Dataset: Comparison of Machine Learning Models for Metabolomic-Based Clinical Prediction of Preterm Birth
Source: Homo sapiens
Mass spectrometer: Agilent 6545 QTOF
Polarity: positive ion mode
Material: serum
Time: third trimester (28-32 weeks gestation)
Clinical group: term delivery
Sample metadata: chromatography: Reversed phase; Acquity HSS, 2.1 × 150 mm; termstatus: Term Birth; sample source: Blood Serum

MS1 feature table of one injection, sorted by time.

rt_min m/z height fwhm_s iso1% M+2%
4.38 253.104 2.5e3 10 - -
4.38 333.150 1.1e3 3 - -
4.38 243.121 1.1e3 6 - -
4.39 303.140 6.0e3 7 13 -
4.39 620.339 1.3e3 17 47 -
4.39 239.088 2.7e3 18 - -
4.39 379.174 2.2e3 3 20 -
4.39 446.257 1.8e3 4 28 -
4.39 497.773 1.2e3 11 - -
4.40 146.059 1.2e3 3 - -
4.40 161.057 1.2e3 3 - -
4.40 235.070 4.7e3 3 7 33
4.40 377.177 1.8e3 4 - -
4.41 521.255 2.1e3 4 - -
4.41 475.289 1.8e3 14 26 -
4.41 284.146 6.7e3 3 12 -
4.41 506.277 1.6e3 13 53 -
4.42 267.170 1.3e3 4 - -
4.42 380.252 1.2e3 4 - -
4.43 223.093 4.5e3 7 - -
4.43 347.159 3.7e3 3 19 -
4.43 183.101 1.7e3 5 - -
4.43 361.182 1.5e3 3 29 -
4.43 303.166 1.3e3 15 - -
4.43 172.133 1.0e3 4 - -
4.44 749.381 2.8e3 3 31 -
4.44 746.419 1.6e3 10 62 -
4.45 255.120 2.0e3 9 16 -
4.45 171.100 1.8e3 5 - -
4.45 213.113 3.1e3 5 - -
4.45 253.153 1.3e3 3 - -
4.45 666.381 9.4e2 21 - -
4.46 486.280 1.5e3 12 67 -
4.46 663.381 1.4e3 11 - -
4.46 874.502 4.6e3 16 51 -
4.46 459.278 1.7e3 3 49 -
4.46 153.090 1.3e3 10 - -
4.46 249.116 1.0e3 4 - -
4.47 257.099 4.2e3 4 - -
4.47 209.115 1.6e3 6 - -
